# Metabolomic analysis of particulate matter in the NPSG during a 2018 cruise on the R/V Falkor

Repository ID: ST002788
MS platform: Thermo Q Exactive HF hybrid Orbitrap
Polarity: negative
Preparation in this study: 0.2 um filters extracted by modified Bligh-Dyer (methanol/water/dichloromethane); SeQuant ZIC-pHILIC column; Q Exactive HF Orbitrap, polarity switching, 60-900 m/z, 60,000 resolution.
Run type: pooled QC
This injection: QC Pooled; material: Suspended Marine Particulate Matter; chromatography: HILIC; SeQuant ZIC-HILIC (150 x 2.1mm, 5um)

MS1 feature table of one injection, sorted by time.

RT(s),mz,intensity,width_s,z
810,316.871,2.3e5,14,-
811,134.035,5.7e5,8,-
811,175.062,5.7e5,8,-
811,157.051,5.6e5,19,-
811,336.834,5.2e5,53,1
811,159.067,4.5e5,7,-
811,97.010,3.6e5,18,-
811,95.024,3.0e5,5,-
811,236.884,2.7e5,4,-
811,84.008,1.7e5,4,-
812,136.051,6.9e5,5,-
812,122.035,5.8e5,5,-
812,163.062,5.5e5,5,-
812,130.040,5.5e5,8,-
812,118.040,5.2e5,10,-
812,123.055,5.1e5,9,-
812,82.040,5.1e5,5,-
812,171.067,4.9e5,6,-
812,81.045,4.9e5,6,-
812,150.066,4.7e5,8,-
812,86.024,3.1e5,10,-
812,98.023,3.1e5,15,-
812,111.055,3.0e5,10,-
812,216.915,2.4e5,7,-
813,60.870,5.6e5,12,-
813,435.816,3.3e5,5,-
813,120.937,3.2e5,7,-
815,325.849,2.1e5,5,-
815,125.899,1.7e5,8,-
815,164.934,2.5e5,28,-
815,61.036,2.3e5,10,-
816,91.021,2.4e5,24,-
816,249.970,1.9e5,30,-
818,115.039,2.1e5,18,-
818,272.855,1.7e5,26,-
820,60.870,5.5e5,8,-
820,87.044,2.2e5,15,-
820,61.009,1.7e5,24,-
821,314.876,6.5e5,5,-
821,100.985,5.7e5,4,-
821,158.934,5.3e5,6,-
821,180.942,2.9e5,6,-
822,73.028,1.8e5,97,-
823,256.877,5.3e5,27,-
823,227.336,2.4e5,7,-
823,96.911,2.1e5,10,-
823,236.884,2.0e5,15,-
824,96.942,4.3e5,12,-
824,103.998,4.0e5,24,-
824,138.943,1.8e5,6,-
824,101.035,1.7e5,11,-
825,249.977,4.5e5,249,-
825,96.714,3.9e5,6,-
825,210.908,2.5e5,29,-
825,61.017,2.6e5,8,-
825,116.933,1.5e5,9,-
826,60.870,5.6e5,6,-
826,101.060,1.9e5,25,-
826,348.870,1.6e5,20,-
826,258.874,1.5e5,21,-
827,129.018,1.6e5,25,-
827,60.979,1.5e5,26,-
827,101.023,1.1e5,12,-
829,199.170,2.5e5,86,-
829,189.078,1.9e5,6,-
829,133.040,1.2e5,7,-
830,283.265,3.3e5,132,-
830,96.714,1.6e5,7,-
831,176.932,6.3e5,28,-
831,61.017,4.9e5,9,-
831,171.067,3.9e5,5,-
831,133.051,3.4e5,15,-
831,187.062,2.1e5,8,-
831,177.077,1.8e5,14,-
831,147.067,1.8e5,7,-
832,131.035,4.9e5,5,-
832,121.051,4.1e5,5,-
832,157.051,3.6e5,6,-
832,122.035,3.0e5,20,-
832,60.957,2.5e5,7,-
832,61.027,2.4e5,22,-
832,175.062,2.0e5,12,-
832,161.081,1.9e5,53,-
832,93.008,1.7e5,11,-
832,125.035,1.4e5,7,-
832,198.078,1.2e5,5,-
832,172.062,1.2e5,10,-
833,130.040,4.6e5,5,-
833,121.040,2.0e5,6,-
833,173.082,1.4e5,5,-
833,116.024,1.0e5,6,-
834,214.070,5.9e5,441,-
835,252.921,1.4e5,58,-
835,156.000,7.8e4,5,-
835,60.870,5.3e5,12,-
835,255.233,3.7e5,179,-
835,147.029,1.4e5,36,-
835,125.899,1.2e5,12,-
835,174.941,1.2e5,6,-
836,259.119,1.3e5,59,-
836,89.023,9.2e4,12,-
837,68.013,4.5e5,9,-
837,82.029,4.0e5,10,-
837,111.055,2.0e5,6,-
837,277.130,1.9e5,16,-
837,134.960,1.1e5,14,-
838,103.039,7.6e4,5,-
840,61.027,2.6e5,21,-
840,75.008,1.8e5,69,-
842,284.268,8.7e4,6,-
843,131.035,3.6e5,6,-
843,95.024,3.0e5,11,-
843,99.019,2.1e5,15,-
843,146.072,1.4e5,14,-
844,105.959,1.7e5,34,-
844,125.899,1.5e5,5,-
844,129.091,9.6e4,11,-
845,66.009,3.5e5,9,-
845,76.969,3.1e5,156,-
845,134.960,1.3e5,29,-
846,88.987,2.6e5,56,-
846,85.028,1.5e5,39,-
846,142.962,1.0e5,41,-
846,96.008,9.6e4,7,-
846,220.179,8.7e4,5,-
846,128.034,7.9e4,9,-
846,127.896,7.2e4,6,-
847,194.930,3.2e5,45,-
847,92.959,1.9e5,14,-
847,215.092,1.5e5,31,-
848,60.974,1.9e5,16,-
848,219.087,9.7e4,30,-
849,148.051,5.8e5,12,-
849,122.035,5.1e5,15,-
849,110.035,3.3e5,13,-
849,144.056,2.0e5,5,-
849,202.073,1.7e5,12,-
849,161.046,1.6e5,17,-
849,133.040,1.2e5,8,-
849,289.130,1.1e5,58,-
849,101.023,9.6e4,17,-
850,60.870,4.0e5,9,-
850,128.967,1.5e5,39,-
850,96.911,9.4e4,19,-
851,61.017,4.2e5,7,-
851,89.023,1.3e5,11,-
852,61.001,6.4e5,7,-
852,96.056,1.0e5,6,-
852,146.035,1.0e5,6,-
854,60.870,6.0e5,5,-
856,117.091,6.8e4,6,-
857,80.916,2.0e5,82,-
857,157.015,1.2e5,65,-
858,68.013,6.6e5,7,-
858,81.045,3.4e5,12,-
858,97.040,2.3e5,10,-
858,61.037,1.3e5,15,-
858,165.077,1.2e5,7,-
858,152.046,1.1e5,7,-
858,190.073,1.0e5,14,-
859,136.051,5.8e5,5,-
859,148.051,5.7e5,4,-
859,65.013,5.6e5,9,-
859,92.024,5.4e5,8,-
859,82.029,5.0e5,5,-
859,105.045,4.7e5,12,-
859,150.066,4.0e5,6,-
859,95.024,3.2e5,6,-
859,159.067,3.1e5,7,-
859,175.062,3.0e5,5,-
859,107.024,2.6e5,8,-
859,186.078,2.6e5,9,-
859,124.051,2.5e5,9,-
859,108.019,2.5e5,9,-
859,99.019,2.4e5,8,-
859,147.067,2.4e5,7,-
859,93.008,2.3e5,10,-
859,125.035,1.9e5,6,-
859,116.024,1.3e5,7,-
859,113.035,1.2e5,6,-
859,135.055,9.6e4,6,-
860,118.040,5.3e5,5,-
860,157.051,4.4e5,5,-
860,61.027,2.8e5,20,-
860,187.062,2.4e5,7,-
860,149.046,2.1e5,6,-
860,144.056,1.9e5,6,-
860,191.093,1.0e5,8,-
861,60.870,4.5e5,9,-
862,125.899,1.6e5,17,-
862,96.911,1.5e5,11,-
862,60.979,1.2e5,17,-
863,110.035,2.9e5,7,-
863,84.008,1.3e5,49,-
864,240.871,1.0e5,13,-
865,61.010,1.2e5,10,-
865,149.994,1.0e5,22,-
866,133.984,4.3e5,43,-
866,94.963,8.5e4,15,-
867,156.000,1.7e5,28,-
867,129.091,1.5e5,24,-
867,89.023,1.2e5,20,-
867,346.872,1.2e5,27,-
867,171.138,9.8e4,18,-
868,60.974,1.5e5,19,-
868,61.009,1.4e5,9,-
868,198.956,8.9e4,15,-
869,227.334,1.9e5,39,-
869,79.956,1.2e5,8,-
869,128.034,9.7e4,14,-
870,163.062,6.9e5,5,-
870,134.035,6.8e5,4,-
870,130.040,6.6e5,5,-
870,157.051,6.4e5,5,-
870,171.067,6.3e5,5,-
870,159.067,5.6e5,4,-
870,133.051,5.4e5,5,-
870,175.062,4.9e5,5,-
870,123.055,4.7e5,6,-
870,147.067,4.2e5,6,-
870,162.067,3.8e5,6,-
870,173.045,3.3e5,8,-
870,144.056,2.8e5,4,-
870,177.077,2.7e5,9,-
870,198.078,2.4e5,6,-
870,173.082,2.0e5,6,-
870,161.046,2.0e5,8,-
870,190.073,1.8e5,14,-
870,185.082,1.8e5,24,-
870,191.056,1.7e5,37,-
871,140.965,6.8e5,68,-
871,180.958,2.1e5,6,-
872,213.073,1.0e5,40,-
873,117.018,1.1e5,18,-
874,117.003,7.7e4,9,-
875,101.023,1.1e5,13,-
876,96.056,8.5e4,6,-
877,68.013,4.6e5,7,-
877,189.078,2.1e5,8,-
877,202.073,2.1e5,6,-
877,137.035,1.7e5,9,-
877,74.024,1.6e5,69,-
877,216.089,1.5e5,8,-
877,173.082,1.4e5,6,-
877,152.046,1.1e5,6,-
877,210.908,9.4e4,7,-
877,110.043,7.2e4,4,-
879,61.001,4.7e5,6,-
880,60.967,5.2e5,5,-
880,243.124,1.2e5,16,-
880,119.024,1.2e5,8,-
880,184.062,8.7e4,6,-
880,118.040,5.2e5,4,-
880,133.051,4.0e5,5,-
880,90.009,2.5e5,5,-
880,198.078,1.7e5,8,-
880,201.077,1.7e5,38,-
880,144.056,1.6e5,7,-
880,146.035,1.2e5,10,-
882,166.054,1.3e5,84,-
882,141.965,8.2e4,9,-
882,195.931,8.1e4,7,-
883,60.974,1.9e5,13,-
883,61.009,1.6e5,19,-
883,146.071,1.1e5,10,-
884,196.928,8.3e4,13,-
885,60.870,5.6e5,13,-
886,61.017,5.4e5,6,-
886,60.967,5.2e5,6,-
888,131.035,5.0e5,5,-
888,163.062,4.9e5,4,-
888,133.051,3.9e5,4,-
888,107.024,3.4e5,4,-
888,107.043,3.1e5,9,-
889,101.023,1.1e5,10,-
889,171.138,1.0e5,20,-
890,149.962,1.0e5,15,-
891,114.935,3.1e5,127,-
891,117.018,1.1e5,16,-
891,277.130,1.4e5,58,-
893,101.035,1.6e5,59,-
893,210.908,1.2e5,7,-
893,190.073,1.0e5,6,-
894,135.982,7.1e4,9,-
895,60.870,5.8e5,9,-
896,61.027,2.5e5,23,-
896,80.011,1.9e5,49,-
896,134.960,1.6e5,43,-
896,256.947,9.9e4,18,-
898,198.956,1.4e5,10,-
898,60.974,1.4e5,12,-
898,84.008,1.2e5,29,-
899,92.024,6.0e5,8,-
899,61.009,1.9e5,5,-
899,61.005,1.7e5,12,-
899,152.046,1.5e5,5,-
899,191.056,1.1e5,14,-
899,289.130,1.1e5,14,-
899,96.976,9.1e4,28,-
899,97.065,8.9e4,6,-
900,116.927,3.7e5,69,-
900,114.019,1.5e5,34,-
900,203.093,1.4e5,69,-
900,96.911,1.3e5,22,-
900,142.962,1.1e5,18,-
901,97.040,1.9e5,9,-
901,95.979,1.5e5,62,-
901,113.035,1.3e5,10,-
901,140.046,1.2e5,9,-
902,213.073,1.0e5,21,-
902,94.963,1.0e5,26,-
902,174.940,7.6e4,12,-
902,131.035,6.1e5,7,-
902,136.051,5.9e5,8,-
902,130.040,5.9e5,4,-
902,82.029,5.2e5,9,-
902,118.040,5.0e5,4,-
902,105.045,5.0e5,4,-
902,157.051,5.0e5,4,-
902,134.035,4.9e5,8,-
902,121.051,4.9e5,8,-
902,171.067,4.8e5,4,-
902,133.051,4.0e5,5,-
902,93.008,3.0e5,4,-
902,95.024,2.8e5,7,-
902,144.056,2.3e5,5,-
902,205.072,2.2e5,38,-
902,160.051,2.1e5,13,-
902,90.009,2.0e5,9,-
902,133.040,2.0e5,5,-
902,198.078,2.0e5,5,-
902,137.035,1.9e5,16,-
902,161.046,1.8e5,10,-
902,116.024,1.7e5,6,-
902,201.077,1.3e5,13,-
902,133.059,1.0e5,7,-
902,219.088,7.6e4,6,-
903,227.335,1.9e5,12,-
905,61.027,2.5e5,8,-
905,243.124,7.9e4,11,-
906,133.984,5.2e5,38,-
906,185.082,1.0e5,8,-
907,180.957,1.1e5,25,-
907,155.071,8.6e4,26,-
908,61.114,6.3e5,22,-
908,61.010,1.5e5,13,-
909,60.870,6.1e5,7,-
909,144.056,1.1e5,6,-
910,143.070,1.1e5,6,-
910,252.921,1.1e5,21,-
910,119.024,9.3e4,5,-
911,61.036,2.5e5,41,-
911,89.023,1.1e5,22,-
911,101.023,1.1e5,10,-
912,113.060,7.5e4,10,-
912,150.959,1.2e5,34,-
914,227.330,1.4e5,10,-
914,289.129,1.1e5,16,-
915,61.002,5.1e5,5,-
915,60.974,1.7e5,24,-
915,144.975,8.6e4,11,-
916,60.870,5.4e5,24,-
917,227.334,1.9e5,14,-
917,187.097,8.4e4,37,-
919,93.008,1.8e5,19,-
919,117.018,1.3e5,50,-
919,89.013,1.0e5,13,-
920,348.870,1.1e5,38,-
922,61.027,2.6e5,16,-
922,185.082,1.4e5,31,-
923,121.028,1.7e5,73,-
923,198.956,9.4e4,32,-
923,175.062,3.2e5,9,-
923,94.913,1.6e5,11,-
923,96.911,1.6e5,15,-
923,61.009,1.5e5,59,-
923,143.070,1.3e5,38,-
923,166.061,1.3e5,15,-
923,259.119,1.1e5,67,-
923,108.056,1.1e5,10,-
924,215.092,1.2e5,16,-
924,133.059,1.1e5,16,-
925,256.947,1.0e5,20,-
925,252.921,7.7e4,8,-
926,131.035,3.8e5,7,-
926,190.073,1.3e5,5,-
926,144.056,1.2e5,11,-
926,171.138,8.7e4,9,-
927,99.019,2.2e5,7,-
927,137.035,1.6e5,15,-
927,96.008,1.3e5,7,-
927,202.073,1.1e5,13,-
930,116.933,1.7e5,22,-
930,215.074,7.7e4,6,-
932,180.957,2.6e5,7,-
932,85.028,1.7e5,21,-
932,61.010,1.7e5,20,-
933,101.034,1.8e5,10,-
933,160.979,8.3e4,7,-
933,97.065,7.7e4,9,-
